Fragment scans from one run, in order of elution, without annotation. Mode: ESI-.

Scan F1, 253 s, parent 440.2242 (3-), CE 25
78.2362 | 251; 97.4789 | 386; 112.0483 | 237; 157.8906 | 293; 183.5598 | 214; 235.9253 | 341; 307.5729 | 239; 440.2245 | 999; 583.5276 | 241

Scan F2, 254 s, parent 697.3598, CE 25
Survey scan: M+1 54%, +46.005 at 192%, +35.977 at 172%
97.4751 | 140; 97.4810 | 142; 109.9455 | 74; 159.0838 | 999; 289.3948 | 69; 361.5661 | 77; 374.9617 | 79

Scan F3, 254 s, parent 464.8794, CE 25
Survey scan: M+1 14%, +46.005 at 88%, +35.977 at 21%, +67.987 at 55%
92.1063 | 574; 95.8854 | 597; 97.4776 | 999; 136.4809 | 610; 156.4939 | 585; 178.7046 | 616; 215.5420 | 560

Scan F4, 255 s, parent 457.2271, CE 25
81.9868 | 144; 99.9238 | 170; 100.9316 | 277; 115.9195 | 999; 131.1140 | 153; 174.9565 | 248; 214.8806 | 163; 396.8363 | 199

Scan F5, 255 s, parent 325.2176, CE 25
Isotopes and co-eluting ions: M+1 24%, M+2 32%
83.0424 | 161; 83.9778 | 157; 268.9146 | 184; 279.8568 | 177; 325.2176 | 999

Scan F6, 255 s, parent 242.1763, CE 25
97.4791 | 164; 146.9600 | 221; 174.9554 | 999; 242.1757 | 837

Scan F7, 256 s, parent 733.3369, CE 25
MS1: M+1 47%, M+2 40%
184.1521 | 999; 244.8385 | 994; 298.3226 | 993; 333.3124 | 949

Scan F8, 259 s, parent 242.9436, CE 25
146.9602 | 314; 174.9554 | 999; 225.1491 | 67

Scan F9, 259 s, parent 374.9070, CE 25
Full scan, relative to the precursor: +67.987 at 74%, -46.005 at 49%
80.0258 | 335; 94.0766 | 292; 102.9553 | 999; 220.2116 | 284; 365.9494 | 293

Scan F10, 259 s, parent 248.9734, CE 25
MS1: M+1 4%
112.9845 | 11; 248.9731 | 999

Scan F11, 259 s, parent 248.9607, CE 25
112.9843 | 999

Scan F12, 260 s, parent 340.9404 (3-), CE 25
79.9730 | 298; 80.5881 | 334; 97.4766 | 871; 156.0752 | 342; 222.8408 | 999; 297.2431 | 955; 465.3925 | 391; 988.5953 | 446

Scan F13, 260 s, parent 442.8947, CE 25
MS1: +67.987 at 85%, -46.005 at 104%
102.9552 | 999; 136.0998 | 410; 146.1425 | 427; 404.0105 | 502

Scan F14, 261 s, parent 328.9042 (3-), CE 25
78.2646 | 310; 83.5983 | 272; 83.8583 | 254; 90.9314 | 531; 97.4781 | 363; 116.1898 | 269; 146.9225 | 999; 160.8210 | 263; 192.9292 | 515; 611.1111 | 251; 762.0848 | 310

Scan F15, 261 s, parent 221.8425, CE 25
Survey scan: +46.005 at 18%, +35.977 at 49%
96.8678 | 69; 97.4766 | 73; 157.3796 | 69; 162.8386 | 116; 186.2570 | 82; 205.6974 | 73; 221.8422 | 999

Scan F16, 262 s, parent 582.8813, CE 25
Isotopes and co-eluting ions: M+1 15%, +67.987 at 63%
75.4599 | 295; 97.4742 | 543; 97.4804 | 999; 174.9556 | 700; 189.2458 | 307; 242.9427 | 531; 545.8714 | 309

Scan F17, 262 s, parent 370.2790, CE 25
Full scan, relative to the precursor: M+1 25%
94.6225 | 661; 97.4774 | 999; 104.1397 | 662; 175.4383 | 682; 269.8311 | 736; 288.6006 | 714

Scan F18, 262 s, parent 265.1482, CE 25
90.9095 | 108; 148.1829 | 109; 149.9603 | 96; 219.8453 | 208; 265.1482 | 999

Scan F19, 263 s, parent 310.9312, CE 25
149.0966 | 90; 174.9552 | 999; 260.1946 | 55

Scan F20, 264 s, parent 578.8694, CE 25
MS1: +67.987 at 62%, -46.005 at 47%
97.4795 | 999; 149.8079 | 576; 168.4572 | 684; 270.3833 | 551; 327.4902 | 576; 452.6259 | 641

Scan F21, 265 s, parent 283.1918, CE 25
153.0359 | 323; 283.1917 | 999

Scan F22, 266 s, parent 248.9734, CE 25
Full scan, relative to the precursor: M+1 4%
112.9844 | 10; 248.9731 | 999

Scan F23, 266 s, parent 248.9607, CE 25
112.9843 | 999

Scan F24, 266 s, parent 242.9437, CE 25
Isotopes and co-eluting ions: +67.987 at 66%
144.0673 | 44; 146.9603 | 274; 174.9554 | 999; 206.7744 | 49; 225.0281 | 45; 225.1493 | 102

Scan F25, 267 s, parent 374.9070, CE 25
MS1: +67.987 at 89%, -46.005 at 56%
87.8963 | 226; 102.9551 | 999; 189.1374 | 244; 223.2744 | 280; 247.0224 | 245; 258.1242 | 225; 329.9664 | 219

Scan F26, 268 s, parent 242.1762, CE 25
78.0326 | 145; 97.4771 | 208; 97.5542 | 186; 174.9555 | 974; 229.4370 | 150; 242.1761 | 999

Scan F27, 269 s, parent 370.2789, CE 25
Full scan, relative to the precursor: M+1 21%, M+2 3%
97.4799 | 999; 116.4121 | 300; 195.4794 | 302

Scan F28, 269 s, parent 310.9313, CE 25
152.1069 | 50; 174.9553 | 999; 213.2088 | 56

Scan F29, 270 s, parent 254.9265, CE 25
78.9570 | 162; 106.0060 | 107; 186.9403 | 999; 254.9244 | 97

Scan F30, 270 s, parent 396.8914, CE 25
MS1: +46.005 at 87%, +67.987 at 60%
90.9313 | 351; 95.0094 | 252; 102.0864 | 273; 146.9225 | 999; 192.9283 | 703; 390.3264 | 321

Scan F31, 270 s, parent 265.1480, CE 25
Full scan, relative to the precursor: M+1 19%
88.9035 | 126; 89.0024 | 121; 96.9586 | 147; 100.9313 | 147; 110.0364 | 149; 219.8453 | 243; 240.2897 | 151; 265.1479 | 999

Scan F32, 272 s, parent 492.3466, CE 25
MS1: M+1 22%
97.4769 | 211; 98.6346 | 190; 105.8333 | 182; 111.8149 | 180; 162.0322 | 177; 201.7520 | 165; 222.6305 | 223; 448.8907 | 200; 492.3459 | 999

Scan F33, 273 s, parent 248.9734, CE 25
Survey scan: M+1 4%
112.9843 | 9; 248.9731 | 999

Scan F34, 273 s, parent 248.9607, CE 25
112.9844 | 999

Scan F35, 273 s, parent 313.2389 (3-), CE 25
75.0065 | 624; 75.0106 | 207; 97.4782 | 356; 109.0052 | 211; 109.8778 | 198; 114.9349 | 388; 202.8512 | 217; 244.8974 | 397; 313.2382 | 999; 419.1906 | 189; 445.5410 | 194; 487.9550 | 231; 747.4280 | 201; 822.3605 | 193

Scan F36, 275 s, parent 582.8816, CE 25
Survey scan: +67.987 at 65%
120.1023 | 332; 150.0427 | 331; 174.9556 | 999; 179.2173 | 370; 181.8177 | 294; 242.9435 | 777; 534.3587 | 375

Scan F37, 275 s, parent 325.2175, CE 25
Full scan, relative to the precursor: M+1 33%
91.4391 | 194; 92.1796 | 165; 97.4800 | 322; 160.5040 | 178; 279.2293 | 192; 325.2174 | 999

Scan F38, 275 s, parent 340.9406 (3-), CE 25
75.0069 | 376; 97.4799 | 443; 158.9746 | 670; 216.2662 | 320; 222.8404 | 886; 279.7759 | 262; 297.2437 | 999; 535.1658 | 275; 577.3098 | 269; 580.8671 | 857; 580.9576 | 502

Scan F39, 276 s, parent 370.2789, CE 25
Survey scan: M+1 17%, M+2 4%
107.9492 | 747; 168.0235 | 999; 203.8572 | 762; 204.7720 | 825; 324.0109 | 900

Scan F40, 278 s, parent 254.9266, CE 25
78.9571 | 205; 186.9384 | 999; 238.2141 | 124

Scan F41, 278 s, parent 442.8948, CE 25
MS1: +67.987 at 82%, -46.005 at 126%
102.9552 | 999; 103.0208 | 527; 142.9858 | 599; 189.0754 | 559; 261.0561 | 621

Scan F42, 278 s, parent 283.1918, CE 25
79.9194 | 317; 283.1920 | 999

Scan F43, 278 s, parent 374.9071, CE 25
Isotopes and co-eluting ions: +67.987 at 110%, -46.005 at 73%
97.4783 | 300; 102.9550 | 999; 108.3683 | 285; 114.6494 | 225; 220.3485 | 238; 223.2367 | 234; 284.1150 | 268

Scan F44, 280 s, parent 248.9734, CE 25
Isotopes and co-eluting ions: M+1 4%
112.9843 | 11; 248.9731 | 999

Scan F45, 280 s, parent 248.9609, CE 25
112.9844 | 999

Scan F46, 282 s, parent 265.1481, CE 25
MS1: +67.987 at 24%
95.0785 | 122; 97.4769 | 172; 208.5013 | 115; 219.8451 | 164; 265.1483 | 999

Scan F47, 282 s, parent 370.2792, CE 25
83.8907 | 568; 86.5939 | 491; 97.4800 | 999; 109.7618 | 569; 233.4371 | 620; 268.7371 | 515

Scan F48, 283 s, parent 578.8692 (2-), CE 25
84.7708 | 271; 97.4762 | 275; 98.3217 | 222; 107.5693 | 274; 111.1829 | 238; 156.9424 | 230; 241.7585 | 248; 250.4680 | 269; 268.4843 | 263; 305.0807 | 257; 426.4698 | 231; 561.6102 | 272; 580.8847 | 999; 816.6345 | 256

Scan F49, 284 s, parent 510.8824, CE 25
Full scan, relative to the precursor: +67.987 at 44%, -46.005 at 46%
97.4787 | 545; 97.6017 | 300; 102.9550 | 999; 107.3425 | 339; 120.2165 | 310; 197.7992 | 322; 217.4306 | 308; 238.9316 | 351; 257.3854 | 343; 311.5092 | 322

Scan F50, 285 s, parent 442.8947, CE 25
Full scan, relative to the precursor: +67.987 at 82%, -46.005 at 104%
102.9548 | 999; 308.9774 | 385; 416.3773 | 410

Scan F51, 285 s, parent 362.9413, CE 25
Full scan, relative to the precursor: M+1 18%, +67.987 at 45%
78.6994 | 244; 97.4781 | 297; 118.5015 | 209; 158.9774 | 999; 177.4568 | 194; 325.8389 | 190

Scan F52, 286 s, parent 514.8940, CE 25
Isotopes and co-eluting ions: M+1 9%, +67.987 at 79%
85.7447 | 180; 97.4785 | 525; 110.6764 | 164; 174.9552 | 999; 209.3635 | 177; 242.9429 | 491; 478.4192 | 167

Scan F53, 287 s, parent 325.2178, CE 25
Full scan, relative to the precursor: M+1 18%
97.4754 | 185; 97.4810 | 200; 114.1589 | 154; 140.5708 | 178; 195.8921 | 138; 325.2177 | 999

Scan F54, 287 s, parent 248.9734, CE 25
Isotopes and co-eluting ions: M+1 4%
112.9843 | 11; 248.9731 | 999

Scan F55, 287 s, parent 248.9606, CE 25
112.9843 | 999

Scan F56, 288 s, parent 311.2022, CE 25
84.8818 | 58; 146.9600 | 76; 174.9554 | 999; 229.0966 | 62; 291.2721 | 58; 308.7622 | 57

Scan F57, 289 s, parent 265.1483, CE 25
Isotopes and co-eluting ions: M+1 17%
88.9400 | 100; 134.7846 | 96; 148.8525 | 104; 217.3396 | 90; 265.1474 | 999

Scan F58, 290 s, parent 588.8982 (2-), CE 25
75.2765 | 626; 97.4790 | 705; 109.7200 | 606; 112.9845 | 999; 121.9682 | 604; 123.8336 | 599; 200.8151 | 614; 245.8152 | 552; 374.5212 | 585; 393.0349 | 573; 400.2726 | 627; 401.7433 | 619; 630.0351 | 623; 701.4814 | 596

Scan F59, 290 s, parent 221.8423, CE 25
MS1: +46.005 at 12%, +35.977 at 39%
161.8934 | 65; 189.8891 | 74; 217.8413 | 64; 221.8424 | 999

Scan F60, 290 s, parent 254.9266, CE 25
78.9573 | 115; 85.0498 | 129; 186.9399 | 999

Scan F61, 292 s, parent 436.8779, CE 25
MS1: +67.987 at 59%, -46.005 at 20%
89.9326 | 629; 118.1614 | 768; 164.9276 | 999; 334.3983 | 763

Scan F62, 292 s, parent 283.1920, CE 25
138.1640 | 167; 177.1990 | 167; 229.2833 | 215; 232.0687 | 182; 283.1939 | 999

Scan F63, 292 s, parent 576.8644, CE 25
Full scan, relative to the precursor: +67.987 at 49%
80.9679 | 445; 194.2857 | 484; 228.3996 | 494; 304.9131 | 999

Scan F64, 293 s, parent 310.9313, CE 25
146.9608 | 56; 152.8919 | 46; 174.9554 | 999

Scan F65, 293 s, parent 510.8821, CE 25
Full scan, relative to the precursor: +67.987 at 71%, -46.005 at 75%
81.1030 | 282; 102.9553 | 999; 171.0933 | 293; 276.2087 | 287; 306.9183 | 320; 320.1023 | 305; 325.7543 | 283; 394.7928 | 311; 480.1133 | 340

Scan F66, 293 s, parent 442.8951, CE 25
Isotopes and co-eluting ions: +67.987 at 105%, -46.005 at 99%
97.4775 | 312; 102.9549 | 999; 108.8246 | 304; 132.7330 | 314; 147.2824 | 394; 168.1162 | 266; 264.0827 | 296

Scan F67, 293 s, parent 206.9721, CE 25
162.9818 | 999; 206.9736 | 546

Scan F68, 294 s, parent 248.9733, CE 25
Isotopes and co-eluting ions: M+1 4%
112.9843 | 8; 248.9731 | 999

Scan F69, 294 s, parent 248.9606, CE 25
112.9843 | 999

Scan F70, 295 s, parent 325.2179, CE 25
130.0256 | 131; 133.8553 | 155; 209.0372 | 130; 279.8540 | 139; 325.2181 | 999

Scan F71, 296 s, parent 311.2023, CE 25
146.9602 | 152; 149.0969 | 107; 174.9553 | 999; 205.9807 | 62

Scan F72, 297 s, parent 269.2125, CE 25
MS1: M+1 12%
170.9441 | 102; 269.2127 | 999

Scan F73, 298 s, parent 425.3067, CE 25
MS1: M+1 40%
124.0984 | 104; 368.2355 | 999

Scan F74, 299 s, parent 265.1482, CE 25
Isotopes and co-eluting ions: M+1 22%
209.0280 | 142; 218.9133 | 165; 219.8450 | 268; 265.1475 | 999

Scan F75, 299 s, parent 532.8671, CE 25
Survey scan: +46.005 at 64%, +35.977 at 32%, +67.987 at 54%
102.9310 | 954; 125.0524 | 959; 143.1491 | 831; 192.9285 | 999; 210.1137 | 861; 281.3297 | 876; 329.7970 | 783; 485.3412 | 884

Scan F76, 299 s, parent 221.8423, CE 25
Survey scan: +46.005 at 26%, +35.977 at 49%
141.8831 | 91; 154.0613 | 115; 179.1084 | 88; 221.8425 | 999

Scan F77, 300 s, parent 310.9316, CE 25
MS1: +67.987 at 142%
76.8967 | 56; 88.8608 | 47; 88.9993 | 42; 146.9607 | 68; 149.0960 | 70; 174.9552 | 999; 236.8939 | 49

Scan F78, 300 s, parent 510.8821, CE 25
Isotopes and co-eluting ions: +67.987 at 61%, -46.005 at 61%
82.3217 | 260; 97.4793 | 574; 102.9549 | 999; 125.6160 | 225; 213.4510 | 216; 238.9316 | 316; 257.5497 | 256

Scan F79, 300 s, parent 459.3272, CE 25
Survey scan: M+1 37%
108.9117 | 109; 145.1768 | 105; 189.1395 | 105; 225.9376 | 105; 343.3434 | 120; 359.7094 | 113; 374.2335 | 104; 459.3296 | 999

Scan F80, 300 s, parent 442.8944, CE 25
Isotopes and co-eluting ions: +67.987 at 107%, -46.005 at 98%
102.9550 | 999; 108.9906 | 325; 210.9013 | 359; 403.3961 | 406; 413.0995 | 444

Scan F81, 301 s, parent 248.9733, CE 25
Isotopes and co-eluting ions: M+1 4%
112.9844 | 11; 248.9731 | 999

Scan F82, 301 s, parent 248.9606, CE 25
112.9843 | 999

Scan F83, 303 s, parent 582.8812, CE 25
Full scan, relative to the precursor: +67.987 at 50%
167.9867 | 294; 174.9554 | 999; 242.9436 | 809; 268.0130 | 299; 310.9290 | 372; 414.3256 | 291; 478.2977 | 285; 576.5961 | 285

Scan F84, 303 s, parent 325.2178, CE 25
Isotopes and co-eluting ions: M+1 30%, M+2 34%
88.8080 | 138; 97.4764 | 183; 282.8259 | 127; 325.2170 | 999

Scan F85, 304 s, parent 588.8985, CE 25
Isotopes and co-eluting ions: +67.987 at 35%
96.9255 | 188; 112.9841 | 999; 248.9600 | 460; 384.0470 | 272; 463.2302 | 278; 470.4995 | 233

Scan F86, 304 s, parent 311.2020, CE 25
146.9607 | 151; 174.9552 | 999; 176.0924 | 54

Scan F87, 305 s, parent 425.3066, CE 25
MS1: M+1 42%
97.4771 | 339; 153.4299 | 208; 205.8720 | 220; 242.9533 | 204; 368.2358 | 999

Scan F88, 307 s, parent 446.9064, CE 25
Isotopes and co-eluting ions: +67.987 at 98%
78.8841 | 110; 97.4769 | 196; 174.9556 | 999; 222.7150 | 120; 242.9435 | 316; 278.6412 | 121

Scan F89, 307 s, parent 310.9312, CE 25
146.9599 | 56; 149.0971 | 74; 160.1655 | 53; 174.9555 | 999; 185.2194 | 54; 266.2400 | 55; 281.1519 | 59

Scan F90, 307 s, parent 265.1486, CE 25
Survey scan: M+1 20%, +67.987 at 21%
107.8920 | 97; 108.9643 | 126; 219.8457 | 123; 265.1474 | 999

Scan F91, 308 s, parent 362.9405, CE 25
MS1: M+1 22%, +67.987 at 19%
97.4777 | 421; 112.9834 | 253; 158.9771 | 999; 180.2972 | 240

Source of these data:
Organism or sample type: Homo sapiens
Mass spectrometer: Thermo Q Exactive Orbitrap
Sample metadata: blank or medium control
Genotype: control shRNA (shNC)
Method: negative ion mode
Medium: DMEM with 10% fetal bovine serum
Extract: methanol-chloroform lipid extraction
Strain: RCC4
Material: renal cancer cells
Project: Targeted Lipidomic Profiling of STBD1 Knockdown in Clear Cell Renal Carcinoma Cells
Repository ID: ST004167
